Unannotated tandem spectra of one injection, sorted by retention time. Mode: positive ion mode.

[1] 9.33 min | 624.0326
331.953 0.026
333.950 0.010
393.969 0.032
413.975 0.021
415.971 0.016
455.985 0.025
475.992 0.030
477.987 0.056
478.981 0.011
540.006 0.141
541.007 0.024
558.016 0.046
622.029 1.000
624.031 0.025

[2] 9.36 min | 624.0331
331.953 0.026
393.970 0.040
395.963 0.012
413.975 0.019
415.972 0.018
455.986 0.031
475.992 0.038
477.989 0.054
540.006 0.121
541.010 0.023
558.017 0.042
622.029 1.000
624.032 0.029

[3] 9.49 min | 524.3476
104.102 0.196
105.104 0.014
124.994 0.062
163.008 0.016
166.055 0.016
173.012 0.024
184.065 1.000
185.068 0.097
186.074 0.021
258.094 0.024
267.256 0.017
301.129 0.027
341.289 0.119
342.292 0.040
506.340 0.040
507.340 0.017
508.342 0.019
524.348 0.175

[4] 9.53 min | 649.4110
133.083 0.019
169.018 0.018
184.062 0.172
185.067 0.030
206.075 0.018
223.127 0.020
261.974 0.017
301.119 0.027
313.266 0.020
351.243 0.018
371.141 0.021
373.039 0.024
375.227 0.026
391.982 0.019
392.135 0.019
406.333 0.018
464.299 0.019
649.411 1.000

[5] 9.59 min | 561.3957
133.063 0.013
155.086 0.012
183.118 0.012
184.073 0.015
201.194 0.013
217.018 0.013
235.241 0.013
236.121 0.012
240.956 0.013
244.974 0.016
301.833 0.011
368.827 0.018
394.333 0.011
403.173 0.013
442.487 0.012
455.527 0.013
474.091 0.012
561.396 1.000

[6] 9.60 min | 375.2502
95.052 0.100
115.002 0.088
147.971 0.115
201.022 0.093
236.854 0.102
241.039 0.089
249.107 0.203
254.172 0.123
260.934 0.102
267.090 0.134
267.152 0.104
272.878 0.085
279.956 0.094
290.839 0.083
299.166 0.093
313.224 0.094
373.190 0.085
375.249 1.000

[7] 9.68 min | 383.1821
97.098 0.182
104.993 0.197
109.098 0.185
115.978 0.215
121.105 0.212
136.058 0.185
142.937 0.215
144.089 0.197
152.034 0.194
195.120 0.209
200.065 0.179
215.008 0.200
293.210 0.182
322.209 0.358
339.207 0.245
340.219 0.224
345.242 0.239
383.183 1.000

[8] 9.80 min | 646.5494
184.074 0.090
209.196 0.102
210.186 1.000
211.188 0.129
227.211 0.959
228.213 0.155
277.214 0.090
367.296 0.127
385.310 0.292
386.315 0.121
402.334 0.325
403.321 0.185
404.332 0.110
420.339 0.134
437.372 0.104
612.501 0.162
629.524 0.124
646.552 0.199

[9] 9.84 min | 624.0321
289.945 0.014
331.952 0.017
351.961 0.012
393.971 0.040
413.982 0.022
415.971 0.022
455.987 0.034
457.985 0.011
475.992 0.031
477.988 0.058
540.005 0.130
541.010 0.026
558.015 0.042
559.012 0.016
622.029 1.000
624.028 0.025

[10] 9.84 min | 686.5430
143.118 0.157
149.042 0.145
178.115 0.164
184.070 0.167
227.100 0.135
313.073 0.135
383.172 0.145
385.179 0.432
386.176 0.232
386.932 0.140
387.169 0.142
459.353 1.000
459.451 0.138
460.362 0.324
487.366 0.152
512.079 0.162
584.076 0.138
622.026 0.314

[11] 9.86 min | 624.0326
289.944 0.012
290.927 0.014
329.957 0.012
331.953 0.024
351.960 0.019
393.968 0.029
413.978 0.021
415.972 0.021
455.987 0.035
457.984 0.014
475.993 0.029
477.989 0.059
478.987 0.011
540.005 0.135
541.009 0.021
558.016 0.046
622.030 1.000
624.032 0.030

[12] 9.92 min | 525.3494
104.104 0.091
138.100 0.103
184.074 0.157
200.012 0.110
214.072 0.095
251.180 0.131
301.133 0.218
304.178 0.091
327.152 0.092
361.210 0.104
401.230 0.097
403.231 0.091
405.980 0.095
421.166 0.094
465.222 0.143
472.236 0.104
472.309 0.105
525.347 1.000

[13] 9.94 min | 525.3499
134.957 0.123
164.929 0.130
309.979 0.128
354.302 0.235
355.216 0.182
372.113 0.128
400.241 0.123
403.233 0.240
403.263 0.205
405.107 0.172
405.227 0.144
426.897 0.132
447.254 0.163
455.167 0.135
471.237 0.133
522.831 0.146
523.267 0.151
525.349 1.000

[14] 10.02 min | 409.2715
77.101 0.110
95.080 0.091
112.846 0.116
112.999 1.000
169.025 0.767
170.029 0.128
226.083 0.089
235.208 0.095
238.893 0.095
296.152 0.088
297.179 0.092
309.045 0.107
309.205 0.092
310.203 0.088
322.823 0.107
339.230 0.094
359.259 0.097
363.236 0.106

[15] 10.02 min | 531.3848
134.019 0.063
173.115 0.083
194.986 0.062
195.125 0.068
247.085 0.089
256.974 0.064
257.051 0.066
284.964 0.083
337.198 0.065
338.279 0.067
342.739 0.077
347.136 0.061
435.183 0.068
442.223 0.063
465.219 0.072
465.264 0.075
526.961 0.068
531.386 1.000

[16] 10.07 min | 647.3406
153.819 0.043
184.073 1.000
185.076 0.032
190.972 0.040
344.667 0.034
380.841 0.034
393.296 0.035
418.290 0.063
433.171 0.036
468.210 0.037
483.306 0.036
496.257 0.036
527.389 0.035
537.071 0.038
632.143 0.034
641.790 0.036
645.007 0.037
647.340 0.612

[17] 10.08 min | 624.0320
245.933 0.011
289.942 0.010
331.952 0.016
351.958 0.016
393.969 0.032
413.976 0.016
415.970 0.023
455.986 0.030
457.982 0.013
475.992 0.033
477.987 0.059
540.005 0.136
541.005 0.022
558.014 0.054
622.029 1.000
624.032 0.028

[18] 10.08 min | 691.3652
111.075 0.077
178.117 0.077
184.073 0.087
211.111 0.073
250.128 0.072
272.999 0.072
317.921 0.075
338.115 0.071
338.868 0.073
367.343 0.073
371.193 0.083
391.115 0.073
404.399 0.076
455.150 0.089
502.382 0.076
517.599 0.075
600.368 0.079
691.367 1.000

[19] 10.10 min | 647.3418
115.075 0.110
133.086 0.096
177.113 0.094
184.072 0.973
185.122 0.123
186.108 0.113
229.145 0.140
233.031 0.092
261.220 0.092
270.117 0.146
309.199 0.099
319.155 0.139
337.133 0.096
347.173 0.104
350.217 0.104
361.144 0.102
527.395 0.201
647.341 1.000

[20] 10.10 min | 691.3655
98.982 0.124
116.948 0.165
142.054 0.110
146.093 0.128
148.044 0.144
167.088 0.114
241.252 0.112
267.893 0.112
269.128 0.110
301.191 0.117
311.286 0.137
357.877 0.139
401.738 0.112
437.841 0.112
508.343 0.123
515.228 0.108
604.349 0.121
691.371 1.000

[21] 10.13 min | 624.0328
289.942 0.010
290.928 0.011
291.939 0.011
331.953 0.019
351.959 0.017
393.969 0.038
413.974 0.020
415.973 0.016
455.986 0.039
475.992 0.032
477.989 0.051
540.006 0.140
541.006 0.025
558.015 0.043
622.029 1.000
624.031 0.029

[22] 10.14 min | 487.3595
101.117 0.120
131.003 0.121
136.918 0.102
150.943 0.102
177.111 0.101
190.944 0.116
209.132 0.116
230.157 0.123
245.146 0.109
250.969 0.120
287.908 0.107
296.826 0.107
342.883 0.104
353.928 0.109
371.190 0.102
398.186 0.114
428.714 0.111
487.357 1.000

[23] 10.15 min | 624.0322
331.953 0.014
351.959 0.014
393.970 0.028
413.977 0.020
415.974 0.029
455.987 0.026
475.993 0.028
477.988 0.042
540.005 0.109
541.008 0.022
558.016 0.042
622.029 1.000
624.033 0.026

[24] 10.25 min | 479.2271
127.963 0.029
142.939 0.028
157.195 0.019
171.038 0.028
190.092 0.017
191.095 0.017
233.116 0.016
310.865 0.021
311.882 0.018
314.189 0.017
320.253 0.017
339.212 0.020
367.187 0.027
380.856 0.018
438.236 0.020
447.224 0.017
477.290 0.020
479.228 1.000

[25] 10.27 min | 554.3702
104.107 0.085
146.091 0.082
153.947 0.076
169.134 0.086
200.890 0.077
218.238 0.097
232.894 0.080
234.139 0.077
269.085 0.083
281.045 0.080
282.179 0.078
337.194 0.075
367.186 0.172
369.335 0.165
389.254 0.100
447.298 0.109
536.283 0.078
554.371 1.000

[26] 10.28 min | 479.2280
149.151 0.009
154.085 0.009
154.937 0.010
182.863 0.010
184.080 0.009
189.091 0.015
242.133 0.009
255.136 0.011
271.193 0.009
285.182 0.009
311.166 0.009
357.813 0.009
367.196 0.015
413.878 0.009
447.721 0.009
448.230 0.009
449.708 0.009
479.228 1.000

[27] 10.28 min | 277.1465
112.115 0.122
135.114 0.099
136.881 0.099
146.031 0.086
149.023 1.000
150.023 0.091
155.081 0.088
168.922 0.089
169.036 0.086
179.090 0.203
185.932 0.092
189.095 0.118
190.077 0.100
210.958 0.097
211.979 0.099
215.151 0.100
233.191 0.105
239.093 0.096

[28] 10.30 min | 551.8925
118.090 0.448
142.935 0.814
173.971 0.427
175.132 0.952
186.125 0.510
193.947 0.441
203.108 0.510
232.133 0.435
246.030 0.469
271.145 0.497
302.137 0.469
311.257 0.441
322.106 0.490
331.214 0.462
347.177 0.627
369.335 0.634
447.290 1.000
505.339 0.683

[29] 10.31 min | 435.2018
94.989 0.016
97.102 0.015
100.108 0.015
109.102 0.020
112.999 0.126
116.070 0.015
124.082 0.021
154.120 0.020
166.092 0.016
169.026 0.184
169.970 0.016
179.108 0.018
222.976 0.015
230.087 0.016
357.839 0.016
410.502 0.020
418.665 0.015
435.202 1.000

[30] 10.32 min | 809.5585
164.929 0.076
177.113 0.060
179.111 0.059
183.142 0.064
184.070 0.122
185.095 0.062
201.138 0.059
332.785 0.060
332.974 0.062
404.056 0.058
508.814 0.062
582.305 0.062
591.300 0.059
614.073 0.058
726.288 0.064
746.396 0.059
794.530 0.058
809.558 1.000

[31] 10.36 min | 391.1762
88.993 0.076
111.042 0.077
147.049 0.070
149.021 0.124
162.916 0.077
189.090 0.087
205.127 0.086
206.810 0.078
238.104 0.079
267.163 0.116
273.170 0.066
285.177 0.134
286.178 0.132
303.182 0.118
330.197 0.103
331.213 0.070
335.179 0.072
391.175 1.000

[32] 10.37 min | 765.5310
55.019 0.151
220.115 0.173
225.106 0.139
267.163 0.225
268.161 0.272
277.998 0.161
285.173 0.465
286.170 0.143
297.045 0.153
303.186 0.644
314.177 0.141
337.249 0.161
383.078 0.157
456.954 0.147
495.371 0.205
513.386 0.147
763.303 0.151
765.533 1.000

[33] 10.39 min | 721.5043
65.005 0.036
120.080 0.036
158.957 0.038
197.222 0.035
206.990 0.034
234.155 0.036
264.947 0.033
285.177 0.037
302.822 0.039
350.697 0.034
363.304 0.033
397.196 0.034
470.829 0.034
477.224 0.052
490.174 0.036
495.217 0.034
631.863 0.036
721.503 1.000

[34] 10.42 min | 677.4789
114.138 0.018
124.080 0.021
159.097 0.020
166.038 0.021
173.123 0.021
184.071 0.070
198.149 0.018
226.029 0.022
283.259 0.022
311.882 0.019
324.121 0.021
326.042 0.022
357.233 0.027
357.264 0.021
368.140 0.022
375.210 0.022
425.288 0.021
677.478 1.000

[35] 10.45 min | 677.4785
121.098 0.078
173.128 0.081
184.070 0.109
185.076 0.069
188.106 0.081
223.993 0.069
239.133 0.082
313.059 0.067
331.835 0.066
347.210 0.067
399.142 0.068
448.377 0.073
456.002 0.069
463.234 0.068
469.234 0.073
532.754 0.066
642.435 0.072
677.477 1.000

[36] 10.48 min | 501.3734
112.999 0.142
140.038 0.062
213.940 0.063
237.111 0.064
271.029 0.070
283.148 0.061
287.847 0.075
294.205 0.060
303.002 0.061
314.062 0.063
331.141 0.066
359.918 0.064
359.978 0.080
402.762 0.073
428.192 0.068
463.200 0.061
486.861 0.061
501.374 1.000

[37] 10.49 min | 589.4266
108.976 0.020
149.095 0.020
177.110 0.019
203.048 0.018
213.059 0.017
240.954 0.023
270.885 0.018
324.773 0.019
334.280 0.019
336.855 0.017
391.217 0.019
393.856 0.018
438.245 0.018
447.275 0.019
493.771 0.020
538.444 0.024
545.237 0.021
589.427 1.000

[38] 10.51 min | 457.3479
79.955 0.048
109.102 0.050
112.996 0.042
115.008 0.048
165.125 0.046
169.027 0.048
187.017 0.042
194.948 0.044
209.935 0.060
216.029 0.044
261.940 0.044
317.176 0.040
331.220 0.056
333.168 0.040
342.308 0.107
372.201 0.048
405.824 0.054
457.348 1.000

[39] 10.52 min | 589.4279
96.086 0.028
136.084 0.026
169.028 0.032
170.993 0.024
186.971 0.026
187.085 0.029
292.877 0.027
304.262 0.034
305.254 0.024
341.207 0.026
357.990 0.028
359.300 0.026
450.991 0.029
475.997 0.030
497.263 0.025
508.133 0.026
552.787 0.028
589.427 1.000

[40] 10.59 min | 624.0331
269.935 0.018
287.948 0.012
289.942 0.014
331.952 0.017
351.960 0.022
393.970 0.030
395.964 0.017
413.974 0.035
415.972 0.022
455.987 0.034
457.983 0.013
475.992 0.041
477.988 0.073
540.005 0.147
541.009 0.021
558.016 0.050
622.030 1.000
624.032 0.030

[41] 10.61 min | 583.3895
115.072 0.056
119.064 0.059
133.091 0.065
140.177 0.058
150.951 0.066
153.935 0.062
298.902 0.057
301.136 0.083
331.202 0.063
370.769 0.061
389.248 0.112
445.278 0.079
447.225 0.057
558.013 0.094
563.370 0.070
575.919 0.057
578.584 0.061
583.392 1.000

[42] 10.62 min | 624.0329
269.934 0.011
274.934 0.012
289.943 0.015
331.955 0.015
351.960 0.016
391.973 0.010
393.970 0.037
413.977 0.024
415.973 0.012
455.987 0.027
475.993 0.036
477.987 0.057
540.006 0.149
541.006 0.023
558.017 0.051
622.029 1.000
624.031 0.033

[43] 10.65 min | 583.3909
110.918 0.063
114.094 0.062
131.119 0.061
152.056 0.064
169.041 0.064
214.004 0.061
274.163 0.066
283.169 0.086
297.110 0.075
309.139 0.082
384.251 0.063
389.246 0.111
447.291 0.067
502.052 0.062
558.009 0.125
559.824 0.067
562.319 0.071
583.390 1.000

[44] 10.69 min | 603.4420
141.905 0.034
179.071 0.033
179.119 0.032
181.998 0.031
196.023 0.032
213.219 0.030
227.211 0.032
252.119 0.035
260.928 0.033
301.137 0.077
304.192 0.030
342.212 0.035
411.217 0.059
427.842 0.036
513.226 0.031
517.210 0.035
538.071 0.031
603.444 1.000

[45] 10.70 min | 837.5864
148.031 0.119
160.094 0.130
213.123 0.132
340.807 0.120
341.258 0.145
386.213 0.138
411.212 0.132
417.211 0.132
420.318 0.128
455.235 0.140
495.370 0.132
498.270 0.162
507.216 0.134
509.267 0.120
527.222 0.174
582.305 0.141
822.575 0.126
837.592 1.000

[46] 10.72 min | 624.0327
269.935 0.013
289.943 0.014
331.955 0.020
351.960 0.017
373.961 0.013
393.969 0.027
413.975 0.021
415.972 0.018
455.988 0.030
457.983 0.013
475.994 0.035
477.989 0.051
540.005 0.130
541.009 0.018
558.015 0.045
622.030 1.000
624.031 0.029

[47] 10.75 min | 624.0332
125.991 0.011
287.945 0.012
311.943 0.011
331.953 0.019
351.959 0.021
353.957 0.010
393.969 0.036
413.977 0.019
415.969 0.020
455.988 0.034
475.993 0.042
477.989 0.055
478.992 0.011
540.005 0.135
541.006 0.017
558.015 0.051
622.029 1.000
624.034 0.027

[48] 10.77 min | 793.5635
140.908 0.038
173.131 0.036
181.122 0.039
184.072 0.053
216.094 0.034
249.171 0.031
327.210 0.032
351.166 0.036
356.131 0.036
421.134 0.038
439.182 0.031
495.677 0.044
598.281 0.031
605.556 0.048
624.814 0.036
699.330 0.039
790.598 0.035
793.565 1.000

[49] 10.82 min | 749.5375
110.070 0.027
135.086 0.035
136.077 0.026
142.102 0.025
164.929 0.025
182.952 0.030
184.072 0.030
246.935 0.031
284.076 0.027
300.795 0.028
336.188 0.044
387.237 0.030
409.971 0.028
420.808 0.036
432.662 0.027
607.647 0.034
696.819 0.029
749.535 1.000

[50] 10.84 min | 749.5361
133.084 0.045
178.120 0.021
184.071 0.027
186.127 0.024
227.097 0.021
251.076 0.021
261.008 0.022
286.116 0.022
340.957 0.027
341.185 0.022
373.218 0.022
379.190 0.024
479.251 0.021
571.606 0.025
629.842 0.026
701.287 0.022
745.082 0.024
749.539 1.000

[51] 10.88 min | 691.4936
163.999 0.073
164.095 0.072
225.065 0.071
244.008 0.075
311.289 0.106
329.144 0.076
343.221 0.069
367.189 0.125
375.002 0.070
376.319 0.073
409.142 0.078
438.041 0.085
439.974 0.073
476.158 0.072
497.285 0.072
538.265 0.078
655.358 0.070
691.493 1.000

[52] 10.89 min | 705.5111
110.070 0.034
117.066 0.029
129.101 0.032
150.056 0.038
184.071 0.042
186.893 0.033
194.973 0.031
205.116 0.033
217.036 0.029
251.051 0.032
276.244 0.032
367.190 0.041
369.230 0.035
373.212 0.049
376.314 0.084
503.069 0.036
703.342 0.036
705.510 1.000

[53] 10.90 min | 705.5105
117.092 0.019
135.117 0.017
164.932 0.017
184.072 0.081
185.076 0.020
231.129 0.020
284.833 0.024
340.946 0.017
353.312 0.018
395.171 0.018
410.140 0.020
451.223 0.018
454.896 0.019
510.825 0.018
538.261 0.022
580.403 0.019
644.010 0.022
705.510 1.000

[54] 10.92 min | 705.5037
119.076 0.011
133.085 0.011
152.106 0.014
172.999 0.014
184.070 0.042
184.888 0.014
199.022 0.013
204.084 0.011
234.076 0.013
237.100 0.011
257.249 0.011
376.306 0.011
395.258 0.011
401.160 0.011
449.211 0.011
597.186 0.011
682.276 0.015
705.503 1.000

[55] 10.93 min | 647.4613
193.171 0.087
245.125 0.087
287.153 0.082
318.294 0.087
343.189 1.000
344.194 0.364
344.257 0.085
349.251 0.096
361.201 0.289
362.195 0.124
464.321 0.085
477.329 0.092
499.286 0.086
573.274 0.086
576.648 0.112
612.920 0.102
629.496 0.092
647.465 0.952

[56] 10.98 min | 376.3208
131.000 0.165
155.002 0.132
157.022 0.111
165.017 0.121
174.990 0.139
186.984 0.172
199.024 0.137
203.003 0.140
205.029 0.208
206.040 0.130
223.028 0.143
333.148 0.202
334.171 0.139
335.167 0.411
336.169 0.190
337.200 0.133
352.174 0.143
376.321 1.000

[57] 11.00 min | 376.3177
121.061 0.103
132.008 0.101
142.995 0.127
161.008 0.093
170.975 0.098
172.989 0.101
174.994 0.155
182.974 0.150
189.008 0.090
199.003 0.131
199.025 0.160
262.066 0.090
302.217 0.093
319.194 0.105
334.172 0.207
335.163 0.114
374.286 0.104
376.315 1.000

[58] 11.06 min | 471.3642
135.119 0.018
142.963 0.019
163.061 0.019
181.152 0.023
202.910 0.024
251.049 0.020
268.854 0.020
280.866 0.021
313.316 0.021
325.228 0.020
326.312 0.019
341.346 0.020
368.018 0.022
379.884 0.023
394.749 0.019
397.728 0.024
466.716 0.019
471.364 1.000

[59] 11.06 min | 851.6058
166.093 0.036
217.135 0.056
226.113 0.033
229.178 0.036
231.111 0.038
257.196 0.036
258.254 0.032
259.091 0.037
273.128 0.031
315.717 0.034
361.167 0.031
564.146 0.031
570.347 0.031
659.175 0.034
683.312 0.041
721.838 0.047
830.038 0.032
851.605 1.000

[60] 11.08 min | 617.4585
129.049 0.021
194.174 0.022
331.975 0.026
351.956 0.023
367.706 0.026
373.219 0.021
391.202 0.022
393.973 0.042
415.966 0.047
415.992 0.037
424.281 0.022
455.987 0.031
524.196 0.022
540.007 0.127
540.102 0.024
558.014 0.032
558.076 0.021
617.458 1.000

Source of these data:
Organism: Homo sapiens
Instrument: maXis
Run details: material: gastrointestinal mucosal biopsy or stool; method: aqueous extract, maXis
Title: Human dataset
Tags: Human, Gastrointestinal tract
